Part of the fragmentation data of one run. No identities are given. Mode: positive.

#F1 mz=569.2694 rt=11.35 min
(70.068, 33)|(185.163, 24)|(211.142, 24)|(244.132, 100)|(245.110, 23)|(330.227, 27)|(337.151, 45)|(438.212, 24)|(553.269, 36)|(556.249, 25)

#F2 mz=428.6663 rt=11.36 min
(70.066, 46)|(84.048, 50)|(140.001, 35)|(140.020, 20)|(218.082, 31)|(241.075, 20)|(263.134, 21)|(360.196, 100)|(369.134, 57)|(398.133, 50)

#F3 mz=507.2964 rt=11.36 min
(195.074, 6)|(376.208, 3)|(393.209, 18)|(394.213, 74)|(423.254, 2)|(453.290, 3)|(461.232, 3)|(489.252, 5)|(505.697, 3)|(507.297, 100)

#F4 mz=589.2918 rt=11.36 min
(226.114, 4)|(234.087, 3)|(245.108, 6)|(280.083, 6)|(337.154, 4)|(377.141, 14)|(430.201, 5)|(465.227, 5)|(476.217, 14)|(589.289, 100)

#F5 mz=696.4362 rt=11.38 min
(73.067, 8)|(147.102, 40)|(244.135, 10)|(341.181, 12)|(341.197, 8)|(488.261, 6)|(587.349, 12)|(678.303, 8)|(679.410, 100)|(696.427, 5)

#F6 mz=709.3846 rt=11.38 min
(70.067, 17)|(226.122, 51)|(244.126, 100)|(257.122, 28)|(353.188, 13)|(355.168, 18)|(372.173, 19)|(372.189, 78)|(451.221, 37)|(562.229, 15)

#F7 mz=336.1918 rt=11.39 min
(86.098, 55)|(120.083, 100)|(143.117, 6)|(149.104, 4)|(151.122, 6)|(166.086, 79)|(171.111, 9)|(177.104, 24)|(223.107, 60)|(291.160, 6)

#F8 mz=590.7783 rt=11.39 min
(70.068, 52)|(209.098, 27)|(244.133, 100)|(245.109, 74)|(245.132, 64)|(337.148, 67)|(465.210, 82)|(467.216, 53)|(470.215, 40)|(582.285, 59)

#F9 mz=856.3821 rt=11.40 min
(263.134, 21)|(360.190, 100)|(369.145, 7)|(386.157, 4)|(497.195, 11)|(594.231, 4)|(594.260, 10)|(638.193, 4)|(741.304, 7)|(856.391, 69)

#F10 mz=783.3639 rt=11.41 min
(203.101, 11)|(209.091, 6)|(217.131, 8)|(337.150, 46)|(345.183, 8)|(447.214, 12)|(553.272, 29)|(581.266, 57)|(738.367, 5)|(783.375, 100)

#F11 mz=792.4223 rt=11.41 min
(70.067, 4)|(147.076, 7)|(198.130, 4)|(226.118, 20)|(244.128, 60)|(452.203, 5)|(469.240, 100)|(549.298, 4)|(549.321, 4)|(792.421, 55)

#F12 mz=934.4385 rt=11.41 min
(226.120, 10)|(465.202, 36)|(470.237, 11)|(562.264, 14)|(578.289, 18)|(681.332, 15)|(691.375, 29)|(709.295, 13)|(709.335, 61)|(934.440, 100)

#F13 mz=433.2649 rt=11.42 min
(86.096, 18)|(101.073, 10)|(142.123, 12)|(143.120, 8)|(173.130, 10)|(187.143, 100)|(215.139, 23)|(219.134, 34)|(263.141, 18)|(433.260, 12)

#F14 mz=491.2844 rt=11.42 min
(72.083, 24)|(116.069, 20)|(136.075, 84)|(229.156, 36)|(235.140, 100)|(249.161, 25)|(263.138, 96)|(281.152, 21)|(376.199, 19)|(376.220, 37)

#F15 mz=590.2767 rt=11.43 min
(70.067, 18)|(227.104, 7)|(244.128, 11)|(263.140, 100)|(337.143, 6)|(350.172, 17)|(397.165, 7)|(425.172, 7)|(470.229, 7)|(572.236, 17)

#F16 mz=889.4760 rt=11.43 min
(169.134, 23)|(244.128, 27)|(325.187, 55)|(372.183, 19)|(490.299, 50)|(518.284, 24)|(518.304, 44)|(568.299, 41)|(568.328, 17)|(646.348, 100)

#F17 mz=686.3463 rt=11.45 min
(329.158, 3)|(348.152, 3)|(415.231, 5)|(461.237, 7)|(512.284, 1)|(540.277, 1)|(558.287, 22)|(641.326, 22)|(669.318, 9)|(686.342, 100)

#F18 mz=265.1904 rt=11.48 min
(109.076, 7)|(110.084, 5)|(123.090, 9)|(136.093, 8)|(149.108, 20)|(150.116, 9)|(151.121, 86)|(207.119, 5)|(247.103, 8)|(265.189, 100)

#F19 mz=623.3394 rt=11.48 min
(86.099, 49)|(173.124, 70)|(201.121, 75)|(242.145, 88)|(247.108, 55)|(292.131, 100)|(406.176, 55)|(424.272, 75)|(442.267, 96)|(494.205, 49)

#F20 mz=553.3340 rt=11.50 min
(70.068, 18)|(183.145, 19)|(211.142, 14)|(229.153, 21)|(267.132, 15)|(325.192, 49)|(342.169, 10)|(343.192, 15)|(422.244, 8)|(553.331, 100)

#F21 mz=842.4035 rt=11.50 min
(226.115, 15)|(244.131, 8)|(245.115, 13)|(262.161, 15)|(373.193, 15)|(470.226, 39)|(581.262, 48)|(617.286, 10)|(825.374, 100)|(842.414, 10)

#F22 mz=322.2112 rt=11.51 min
(112.992, 11)|(121.077, 15)|(135.094, 16)|(149.108, 10)|(163.121, 35)|(164.133, 18)|(191.117, 15)|(208.146, 11)|(276.193, 34)|(276.207, 100)

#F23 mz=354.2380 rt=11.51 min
(70.067, 81)|(86.097, 14)|(126.051, 6)|(144.102, 68)|(183.148, 43)|(211.144, 36)|(219.107, 3)|(241.152, 100)|(255.165, 4)|(354.241, 31)

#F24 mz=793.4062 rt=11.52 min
(169.133, 32)|(245.106, 15)|(310.212, 16)|(358.192, 17)|(408.217, 25)|(436.223, 76)|(549.294, 90)|(554.300, 18)|(775.286, 12)|(793.403, 100)

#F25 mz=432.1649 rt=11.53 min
(70.067, 62)|(181.092, 38)|(247.033, 41)|(296.111, 43)|(359.131, 56)|(367.657, 32)|(379.103, 37)|(385.146, 78)|(391.662, 54)|(409.158, 100)

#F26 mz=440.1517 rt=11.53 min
(70.067, 51)|(144.099, 54)|(241.157, 77)|(242.157, 100)|(250.028, 45)|(252.044, 40)|(299.041, 23)|(304.103, 31)|(399.105, 24)|(427.105, 57)

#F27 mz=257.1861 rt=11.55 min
(70.067, 94)|(86.096, 23)|(106.980, 1)|(116.069, 2)|(120.081, 1)|(144.100, 100)|(167.084, 1)

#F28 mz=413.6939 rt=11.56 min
(70.067, 100)|(84.046, 37)|(120.083, 61)|(147.079, 39)|(181.099, 72)|(199.104, 35)|(209.094, 36)|(227.107, 29)|(244.127, 58)|(377.272, 28)

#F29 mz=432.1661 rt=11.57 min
(70.064, 100)|(144.098, 68)|(247.042, 98)|(265.051, 95)|(278.095, 56)|(283.074, 95)|(359.135, 93)|(366.094, 76)|(385.150, 100)|(409.166, 61)

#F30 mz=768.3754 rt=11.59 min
(177.050, 14)|(243.133, 15)|(245.110, 100)|(309.095, 11)|(309.105, 14)|(367.232, 24)|(395.228, 36)|(524.246, 12)|(524.272, 49)|(768.376, 83)

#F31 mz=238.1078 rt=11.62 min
(72.944, 17)|(77.040, 44)|(79.056, 18)|(90.057, 48)|(97.992, 5)|(103.055, 100)|(121.064, 42)

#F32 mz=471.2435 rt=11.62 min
(70.065, 26)|(86.099, 100)|(166.066, 52)|(197.127, 76)|(213.127, 76)|(241.109, 49)|(247.134, 32)|(310.131, 24)|(310.211, 48)|(338.205, 58)

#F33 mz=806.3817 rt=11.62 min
(226.117, 63)|(262.153, 16)|(373.187, 36)|(434.208, 11)|(451.229, 40)|(453.214, 8)|(470.239, 34)|(581.264, 93)|(598.304, 26)|(806.377, 100)

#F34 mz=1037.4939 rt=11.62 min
(456.189, 3)|(527.218, 3)|(545.238, 5)|(628.282, 2)|(741.327, 2)|(741.355, 7)|(759.367, 24)|(823.355, 16)|(1034.175, 2)|(1037.497, 100)

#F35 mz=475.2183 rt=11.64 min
(70.068, 41)|(116.069, 49)|(120.081, 63)|(198.111, 10)|(219.144, 15)|(233.154, 17)|(247.145, 11)|(261.138, 20)|(263.139, 58)|(475.213, 100)

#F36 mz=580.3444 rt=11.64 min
(70.067, 17)|(110.073, 26)|(160.133, 13)|(166.060, 26)|(185.090, 27)|(209.137, 14)|(220.103, 27)|(237.134, 44)|(247.164, 28)|(344.219, 100)

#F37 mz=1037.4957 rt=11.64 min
(456.189, 3)|(527.224, 3)|(545.241, 4)|(723.342, 4)|(741.358, 12)|(759.327, 4)|(759.366, 15)|(759.404, 4)|(823.354, 12)|(1037.496, 100)

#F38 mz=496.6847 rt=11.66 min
(70.068, 12)|(244.125, 17)|(247.041, 15)|(283.075, 9)|(432.166, 34)|(465.175, 10)|(473.694, 9)|(474.159, 15)|(488.180, 10)|(496.688, 100)

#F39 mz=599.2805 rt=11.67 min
(70.067, 20)|(217.135, 100)|(240.096, 25)|(245.130, 43)|(337.155, 28)|(360.191, 62)|(456.222, 46)|(484.199, 19)|(484.222, 39)|(599.276, 59)

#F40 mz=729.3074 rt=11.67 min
(70.067, 8)|(217.127, 10)|(245.113, 100)|(338.124, 9)|(338.142, 4)|(457.206, 6)|(485.203, 8)|(489.232, 28)|(711.314, 4)|(729.302, 81)

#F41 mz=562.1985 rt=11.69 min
(70.068, 30)|(137.057, 17)|(213.123, 13)|(215.137, 100)|(298.128, 28)|(310.120, 16)|(319.142, 13)|(463.229, 16)|(490.233, 12)|(516.203, 12)

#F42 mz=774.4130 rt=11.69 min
(169.134, 43)|(226.119, 25)|(310.216, 16)|(337.145, 25)|(408.229, 29)|(436.211, 73)|(436.237, 51)|(549.284, 37)|(549.308, 100)|(774.416, 42)

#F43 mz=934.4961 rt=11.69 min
(226.117, 19)|(244.134, 13)|(337.152, 16)|(354.173, 79)|(465.200, 19)|(470.243, 12)|(597.298, 100)|(691.378, 55)|(709.331, 29)|(710.376, 10)

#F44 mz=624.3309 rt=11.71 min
(70.069, 9)|(86.097, 11)|(182.079, 12)|(229.155, 100)|(240.099, 23)|(243.134, 16)|(368.193, 20)|(396.176, 23)|(606.301, 17)|(624.324, 35)

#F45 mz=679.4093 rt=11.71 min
(73.063, 29)|(147.100, 100)|(203.132, 22)|(295.173, 18)|(367.213, 32)|(367.236, 88)|(401.190, 18)|(587.374, 22)|(661.264, 47)|(679.407, 76)

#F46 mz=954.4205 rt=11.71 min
(244.126, 7)|(245.115, 15)|(258.105, 10)|(355.160, 11)|(438.202, 7)|(466.194, 34)|(489.235, 21)|(563.242, 14)|(682.319, 37)|(710.307, 100)

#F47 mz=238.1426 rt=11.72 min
(69.074, 13)|(73.027, 3)|(80.048, 22)|(81.064, 24)|(109.050, 66)|(117.062, 8)|(124.074, 100)|(131.071, 13)

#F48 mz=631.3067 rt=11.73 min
(70.067, 11)|(86.095, 4)|(240.097, 6)|(279.093, 2)|(279.134, 100)|(325.178, 3)|(353.179, 3)|(392.214, 5)|(613.310, 3)|(631.313, 13)

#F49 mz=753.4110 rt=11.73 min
(86.101, 3)|(155.081, 9)|(268.169, 9)|(272.165, 2)|(288.126, 4)|(369.208, 4)|(440.216, 4)|(537.274, 2)|(555.272, 100)|(753.401, 55)

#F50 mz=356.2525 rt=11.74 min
(69.073, 11)|(70.068, 30)|(86.098, 100)|(154.065, 14)|(173.082, 18)|(181.076, 44)|(199.181, 65)|(227.179, 17)|(243.172, 46)|(267.990, 14)

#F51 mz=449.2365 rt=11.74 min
(70.067, 25)|(72.083, 9)|(159.106, 6)|(159.116, 6)|(263.137, 100)|(273.042, 10)|(297.122, 5)|(336.183, 14)|(431.111, 12)|(431.214, 12)

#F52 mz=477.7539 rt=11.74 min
(70.068, 47)|(84.047, 28)|(129.067, 28)|(147.077, 25)|(217.131, 38)|(244.129, 100)|(245.112, 87)|(354.170, 51)|(471.207, 33)|(472.294, 31)

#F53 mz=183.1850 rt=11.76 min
(55.939, 14)|(56.944, 26)|(77.041, 10)|(80.976, 7)|(82.052, 7)|(98.980, 5)|(115.052, 8)|(154.064, 6)|(168.076, 17)|(183.185, 100)

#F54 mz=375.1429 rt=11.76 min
(137.060, 24)|(161.058, 39)|(165.068, 20)|(203.068, 26)|(210.066, 18)|(221.058, 27)|(225.089, 22)|(253.085, 49)|(285.110, 100)|(327.115, 65)

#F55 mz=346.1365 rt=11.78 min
(166.071, 76)|(182.069, 35)|(183.069, 45)|(211.062, 42)|(222.062, 52)|(240.111, 34)|(253.089, 37)|(254.086, 64)|(286.109, 100)|(328.129, 63)

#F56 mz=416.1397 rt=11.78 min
(70.075, 1)|(71.069, 3)|(86.101, 4)|(144.097, 2)|(204.132, 3)|(214.077, 1)|(334.138, 3)|(416.142, 100)

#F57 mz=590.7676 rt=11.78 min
(70.068, 41)|(147.075, 20)|(209.093, 25)|(226.117, 18)|(244.128, 100)|(246.109, 19)|(355.155, 26)|(466.189, 30)|(467.183, 19)|(484.196, 23)

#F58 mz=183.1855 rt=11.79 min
(55.938, 18)|(56.945, 71)|(77.042, 15)|(97.971, 30)|(98.982, 9)|(100.934, 14)|(103.064, 10)|(105.040, 14)|(115.053, 15)|(183.185, 100)

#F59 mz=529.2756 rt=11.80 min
(70.066, 30)|(120.079, 48)|(155.082, 16)|(172.110, 100)|(183.113, 28)|(211.109, 13)|(217.103, 13)|(245.117, 21)|(427.241, 14)|(509.182, 15)

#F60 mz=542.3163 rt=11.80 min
(70.068, 14)|(120.079, 5)|(127.084, 5)|(130.085, 11)|(155.079, 9)|(187.107, 17)|(286.173, 100)|(334.164, 12)|(334.186, 6)|(524.250, 5)

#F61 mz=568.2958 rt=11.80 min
(70.067, 15)|(72.085, 3)|(120.077, 4)|(148.063, 4)|(213.123, 13)|(227.103, 5)|(245.112, 100)|(360.199, 4)|(453.232, 8)|(550.247, 4)

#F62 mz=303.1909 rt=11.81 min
(69.072, 8)|(72.083, 19)|(86.098, 53)|(118.088, 4)|(130.069, 5)|(143.074, 6)|(144.101, 16)|(158.058, 10)|(158.118, 100)|(186.112, 10)

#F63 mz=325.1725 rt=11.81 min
(70.070, 18)|(113.026, 10)|(140.068, 9)|(141.066, 6)|(165.062, 6)|(181.080, 16)|(212.093, 51)|(226.107, 100)|(261.107, 16)|(307.107, 4)

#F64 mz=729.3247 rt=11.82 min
(240.103, 9)|(245.117, 7)|(263.137, 35)|(264.141, 17)|(360.186, 95)|(361.196, 100)|(370.142, 9)|(489.218, 11)|(614.260, 10)|(711.320, 11)

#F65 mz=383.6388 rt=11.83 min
(70.068, 38)|(84.045, 40)|(120.080, 98)|(152.000, 35)|(156.083, 37)|(254.092, 51)|(278.037, 100)|(323.093, 51)|(324.167, 38)|(375.107, 68)

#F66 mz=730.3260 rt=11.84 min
(244.130, 31)|(245.111, 27)|(263.144, 25)|(264.142, 22)|(360.190, 100)|(361.195, 87)|(362.196, 43)|(466.191, 20)|(468.187, 22)|(713.277, 19)

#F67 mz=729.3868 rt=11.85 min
(245.114, 25)|(258.108, 12)|(263.138, 63)|(264.141, 33)|(337.153, 12)|(360.189, 100)|(361.192, 97)|(466.194, 15)|(471.200, 11)|(729.387, 29)

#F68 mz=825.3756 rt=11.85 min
(217.136, 9)|(227.099, 12)|(337.150, 16)|(355.165, 35)|(470.232, 17)|(581.244, 10)|(581.268, 16)|(682.336, 9)|(710.312, 77)|(825.380, 100)

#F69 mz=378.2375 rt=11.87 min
(70.070, 11)|(86.098, 40)|(120.081, 100)|(135.071, 10)|(156.093, 8)|(157.081, 11)|(184.069, 9)|(228.133, 10)|(233.169, 38)|(265.151, 11)

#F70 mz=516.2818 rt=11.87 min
(70.067, 24)|(158.081, 32)|(175.106, 26)|(177.056, 23)|(178.058, 51)|(272.157, 100)|(272.178, 19)|(414.809, 23)|(419.198, 23)|(498.209, 25)

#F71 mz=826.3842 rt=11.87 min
(245.109, 22)|(342.158, 30)|(355.164, 13)|(356.158, 22)|(374.188, 13)|(470.215, 13)|(710.321, 12)|(711.317, 65)|(711.354, 21)|(826.376, 100)

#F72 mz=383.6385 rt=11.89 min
(70.067, 26)|(120.079, 100)|(138.024, 25)|(140.001, 22)|(251.032, 30)|(279.024, 28)|(361.120, 32)|(362.107, 40)|(375.093, 22)|(379.106, 24)

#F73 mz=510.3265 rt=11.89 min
(70.068, 34)|(120.084, 10)|(183.152, 100)|(187.108, 87)|(211.143, 96)|(213.123, 16)|(318.184, 7)|(324.231, 67)|(448.165, 8)|(510.320, 57)

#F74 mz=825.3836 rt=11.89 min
(337.147, 16)|(355.166, 22)|(465.209, 28)|(466.217, 19)|(470.226, 11)|(682.318, 14)|(693.304, 12)|(709.331, 18)|(710.326, 100)|(825.379, 78)

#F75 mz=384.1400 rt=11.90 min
(70.067, 29)|(120.081, 100)|(121.084, 24)|(139.998, 31)|(223.031, 27)|(247.040, 25)|(250.054, 29)|(310.090, 24)|(361.079, 39)|(361.141, 30)

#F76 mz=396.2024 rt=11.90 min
(137.061, 90)|(151.076, 61)|(161.056, 78)|(163.074, 46)|(189.097, 54)|(207.093, 47)|(255.097, 46)|(299.101, 100)|(311.129, 78)|(313.138, 67)

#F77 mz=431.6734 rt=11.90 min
(70.069, 48)|(159.112, 28)|(173.130, 40)|(201.122, 27)|(209.083, 13)|(278.031, 28)|(360.155, 34)|(383.148, 18)|(383.162, 13)|(431.671, 100)

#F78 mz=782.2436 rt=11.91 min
(295.145, 26)|(360.189, 36)|(363.081, 44)|(377.063, 22)|(423.054, 23)|(649.288, 87)|(653.201, 29)|(679.211, 30)|(764.217, 100)|(764.245, 32)

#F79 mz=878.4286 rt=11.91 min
(226.124, 3)|(263.137, 8)|(264.135, 3)|(265.132, 3)|(372.161, 2)|(390.203, 2)|(391.195, 4)|(599.290, 3)|(860.418, 3)|(878.439, 100)

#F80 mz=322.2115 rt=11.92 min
(149.105, 5)|(151.127, 6)|(163.122, 18)|(164.133, 13)|(172.075, 5)|(191.115, 10)|(209.126, 6)|(217.093, 4)|(276.205, 73)|(322.210, 100)

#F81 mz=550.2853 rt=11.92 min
(70.067, 17)|(72.081, 5)|(161.091, 3)|(171.075, 5)|(189.085, 3)|(217.132, 2)|(263.138, 100)|(270.147, 7)|(362.210, 6)|(550.285, 12)

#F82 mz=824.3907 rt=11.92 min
(217.132, 10)|(257.124, 12)|(337.145, 22)|(354.175, 16)|(465.209, 48)|(562.244, 9)|(562.270, 11)|(681.323, 23)|(709.324, 100)|(824.390, 56)

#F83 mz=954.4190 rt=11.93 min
(245.111, 19)|(258.104, 13)|(337.147, 23)|(355.160, 9)|(466.189, 35)|(489.230, 26)|(563.241, 12)|(682.319, 34)|(710.311, 86)|(954.411, 100)

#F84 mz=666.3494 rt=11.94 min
(86.096, 11)|(245.113, 100)|(246.100, 14)|(246.114, 30)|(263.143, 12)|(394.258, 20)|(412.120, 19)|(421.248, 24)|(450.138, 12)|(666.352, 52)

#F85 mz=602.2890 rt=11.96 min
(70.067, 20)|(263.144, 30)|(264.142, 48)|(265.146, 21)|(360.189, 52)|(361.180, 45)|(361.195, 61)|(362.193, 71)|(363.195, 100)|(566.308, 28)

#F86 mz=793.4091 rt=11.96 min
(198.123, 6)|(226.118, 37)|(244.122, 7)|(245.115, 33)|(453.213, 6)|(470.226, 100)|(515.273, 15)|(549.284, 6)|(549.315, 5)|(775.355, 8)

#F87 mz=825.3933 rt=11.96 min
(337.148, 17)|(338.149, 10)|(355.166, 12)|(465.212, 21)|(466.205, 24)|(470.224, 11)|(682.339, 19)|(709.336, 10)|(710.322, 100)|(825.386, 84)

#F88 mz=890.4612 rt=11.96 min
(169.136, 16)|(325.188, 34)|(373.170, 19)|(490.295, 13)|(490.319, 17)|(518.294, 45)|(569.295, 32)|(646.340, 32)|(646.365, 23)|(890.449, 100)

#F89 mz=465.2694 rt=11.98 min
(84.046, 34)|(173.130, 100)|(183.108, 53)|(190.105, 32)|(201.121, 50)|(265.141, 25)|(265.159, 80)|(282.176, 49)|(329.078, 28)|(447.265, 37)

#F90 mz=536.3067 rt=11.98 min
(72.084, 18)|(177.099, 27)|(205.098, 32)|(213.123, 19)|(233.147, 24)|(281.051, 100)|(304.161, 39)|(389.245, 21)|(415.039, 25)|(417.256, 23)

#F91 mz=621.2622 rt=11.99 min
(138.052, 1)|(234.081, 3)|(235.104, 3)|(262.079, 3)|(280.089, 5)|(359.125, 2)|(377.141, 11)|(382.172, 6)|(474.195, 34)|(621.262, 100)

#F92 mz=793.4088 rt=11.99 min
(226.119, 39)|(244.128, 25)|(245.112, 31)|(416.211, 11)|(454.224, 7)|(470.224, 100)|(498.249, 12)|(498.268, 8)|(515.279, 62)|(549.307, 28)

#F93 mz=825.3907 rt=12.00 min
(257.122, 10)|(337.152, 17)|(338.149, 13)|(354.175, 9)|(465.208, 21)|(466.205, 21)|(563.258, 13)|(682.334, 14)|(710.324, 100)|(825.393, 56)

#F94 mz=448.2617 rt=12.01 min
(70.067, 34)|(71.070, 13)|(86.099, 8)|(157.134, 7)|(166.085, 4)|(217.132, 5)|(263.140, 63)|(264.141, 100)|(335.170, 4)|(448.261, 4)

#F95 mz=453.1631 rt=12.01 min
(213.115, 7)|(245.077, 10)|(261.112, 5)|(270.146, 14)|(290.087, 5)|(322.092, 4)|(351.110, 4)|(409.143, 41)|(435.169, 9)|(453.163, 100)

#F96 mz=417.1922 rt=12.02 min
(229.053, 15)|(235.069, 12)|(253.079, 23)|(311.138, 14)|(363.167, 48)|(371.082, 33)|(381.164, 28)|(381.188, 24)|(399.188, 100)|(417.198, 29)

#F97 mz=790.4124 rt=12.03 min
(328.174, 6)|(576.299, 10)|(590.328, 12)|(600.342, 7)|(617.331, 12)|(617.351, 11)|(618.325, 36)|(772.279, 6)|(772.416, 6)|(790.410, 100)

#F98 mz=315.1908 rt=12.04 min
(70.068, 20)|(82.068, 5)|(84.052, 14)|(86.099, 57)|(98.094, 6)|(128.071, 39)|(144.102, 100)|(189.077, 8)|(197.130, 11)|(297.084, 10)

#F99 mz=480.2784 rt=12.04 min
(86.096, 20)|(110.072, 17)|(156.078, 37)|(184.134, 11)|(212.129, 12)|(269.162, 13)|(290.100, 7)|(295.115, 10)|(462.246, 100)|(480.281, 26)

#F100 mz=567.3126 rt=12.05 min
(70.066, 9)|(215.139, 100)|(229.158, 6)|(240.096, 12)|(325.186, 7)|(328.220, 13)|(338.143, 4)|(339.155, 5)|(549.295, 9)|(567.314, 12)

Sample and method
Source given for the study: vinegar
Instrument: Agilent 5977B,  TripleTOF5600
This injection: material: commercial vinegar
Title: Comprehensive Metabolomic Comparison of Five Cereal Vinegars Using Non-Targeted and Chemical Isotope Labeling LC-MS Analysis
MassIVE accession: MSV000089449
